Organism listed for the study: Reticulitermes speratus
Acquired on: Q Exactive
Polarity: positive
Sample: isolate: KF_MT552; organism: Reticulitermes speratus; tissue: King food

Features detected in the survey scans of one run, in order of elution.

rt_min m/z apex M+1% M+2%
19.66 522.2912 6.1e4 - -
19.66 350.0601 5.5e4 - -
19.66 535.4006 5.4e4 - -
19.66 388.2327 4.3e4 - -
19.69 403.3531 2.1e5 34 -
19.69 608.3855 1.0e5 42 -
19.69 228.2076 9.3e4 - -
19.69 470.2785 7.0e4 - -
19.69 286.2375 6.1e4 - -
19.69 530.3361 5.8e4 - -
19.69 268.2271 4.9e4 - -
19.73 227.2119 2.2e5 18 -
19.73 229.1800 1.7e5 16 -
19.73 793.6275 1.7e5 - -
19.73 571.1220 1.4e5 - -
19.73 250.1777 1.1e5 - -
19.73 431.3845 1.0e5 - -
19.73 227.1642 8.4e4 - -
19.73 357.2357 7.0e4 - -
19.73 459.3793 6.8e4 - -
19.73 245.1747 6.8e4 - -
19.73 352.3207 6.3e4 - -
19.73 477.3911 5.7e4 - -
19.73 231.9710 4.9e4 - -
19.73 548.3069 4.8e4 - -
19.73 524.3067 4.5e4 - -
19.76 387.1704 1.7e5 - -
19.76 241.1798 7.7e4 - -
19.76 730.4888 6.6e4 - -
19.76 364.2330 4.8e4 - -
19.76 229.1938 4.2e4 - -
19.79 464.1264 5.9e4 - -
19.79 304.2818 5.2e4 - -
19.79 288.2169 4.5e4 - -
19.82 304.3028 1.1e5 - -
19.82 305.2691 5.2e4 - -
19.82 276.1210 4.8e4 - -
19.82 508.3125 4.1e4 - -
19.86 287.2380 6.4e4 - -
19.89 457.2233 6.5e4 - -
